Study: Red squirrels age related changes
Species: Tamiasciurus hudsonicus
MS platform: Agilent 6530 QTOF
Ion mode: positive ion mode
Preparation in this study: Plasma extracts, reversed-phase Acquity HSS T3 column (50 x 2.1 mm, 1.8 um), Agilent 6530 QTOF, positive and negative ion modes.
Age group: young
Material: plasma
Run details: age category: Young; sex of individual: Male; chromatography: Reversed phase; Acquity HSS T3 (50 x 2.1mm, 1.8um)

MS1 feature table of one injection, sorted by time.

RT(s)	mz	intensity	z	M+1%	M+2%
69	276.108	4.8e3	-	-	-
69	162.116	3.2e3	-	-	-
69	140.069	1.0e4	-	-	-
69	172.044	9.4e3	-	-	-
70	203.058	8.9e3	-	-	-
70	115.053	5.0e3	-	-	-
71	147.079	6.7e3	-	-	-
71	166.067	5.8e3	-	-	-
71	427.112	1.9e4	1	20	5
73	143.070	4.5e3	-	-	-
73	148.099	1.2e4	-	-	-
73	84.048	1.2e4	-	-	-
73	125.990	4.0e3	-	-	-
74	259.096	4.0e3	-	-	-
74	107.073	3.0e3	-	-	-
75	290.137	1.2e4	-	-	-
75	408.152	3.4e3	-	-	-
76	203.053	6.7e3	-	-	-
76	192.072	3.9e3	-	-	-
76	233.111	4.4e3	-	-	-
77	132.072	5.3e3	-	-	-
77	147.114	3.7e3	-	-	-
77	276.087	1.8e4	-	-	-
77	88.041	1.3e4	-	-	-
78	167.077	6.2e3	-	-	-
78	125.020	1.2e4	-	-	-
78	143.066	6.8e3	-	-	-
78	204.130	5.4e3	-	-	-
78	186.111	5.2e3	-	-	-
78	147.002	5.1e3	-	-	-
78	116.070	3.8e3	-	-	-
79	197.985	5.3e3	-	-	-
79	115.050	8.7e3	-	-	-
80	147.073	8.2e3	-	-	-
80	307.045	2.0e4	-	-	-
80	229.154	1.4e4	-	-	-
80	472.144	4.4e3	-	-	-
81	204.063	2.0e4	-	-	-
81	123.044	1.1e4	1	10	-
81	450.161	9.4e3	1	28	7
81	147.042	7.5e3	-	-	-
81	119.048	5.6e3	-	-	-
81	205.063	3.1e3	-	-	-
81	185.042	7.5e3	-	-	-
81	145.048	5.1e3	-	-	-
82	221.091	5.0e3	-	-	-
82	188.127	4.6e3	-	-	-
82	233.010	4.1e3	-	-	-
83	113.034	1.3e4	-	-	-
83	267.060	6.6e3	1	15	-
83	245.078	5.9e3	-	-	-
85	160.130	8.8e3	-	-	-
85	276.100	5.7e3	-	-	-
85	298.084	3.8e3	-	-	-
86	127.037	7.8e3	-	-	-
88	144.101	4.7e3	-	-	-
89	241.154	3.4e3	-	-	-
89	69.070	7.8e3	-	-	-
90	314.124	3.2e3	-	-	-
91	408.150	6.4e3	1	22	-
92	307.045	1.7e4	1	15	-
92	575.127	9.8e3	1	28	16
92	432.237	3.5e3	1	28	-
93	176.069	4.9e3	-	-	-
93	174.124	4.2e3	-	-	-
95	499.165	9.0e3	1	24	8
95	145.049	3.2e3	-	-	-
96	176.079	3.4e3	-	-	-
97	561.156	7.7e3	-	-	-
97	432.234	3.1e3	-	-	-
100	189.074	3.2e3	-	-	-
102	561.397	1.3e4	1	30	-
102	517.372	1.3e4	1	30	-
102	473.345	1.1e4	1	30	-
102	605.423	1.1e4	1	32	-
102	649.450	7.5e3	1	39	-
102	595.382	6.5e3	1	32	-
102	551.355	6.4e3	-	-	-
102	429.319	6.1e3	-	-	-
102	639.408	4.7e3	1	36	-
102	507.330	4.6e3	1	33	-
102	693.476	4.4e3	-	-	-
102	943.994	4.4e3	-	-	-
102	182.081	3.4e3	-	-	-
102	147.064	4.2e3	-	-	-
102	211.058	3.4e3	-	-	-
103	194.117	3.0e3	-	-	-
103	175.048	2.0e4	-	-	-
103	168.064	3.0e3	-	-	-
104	130.077	5.3e3	-	-	-
104	173.023	4.5e3	-	-	-
104	105.528	3.0e3	-	-	-
104	143.034	6.1e3	-	-	-
105	72.081	3.3e3	-	-	-
106	157.083	4.7e3	-	-	-
107	296.197	5.8e3	-	-	-
108	186.112	1.9e4	1	10	6
109	445.183	2.0e4	1	27	6
109	499.165	1.3e4	1	25	-
109	160.078	7.6e3	1	18	-
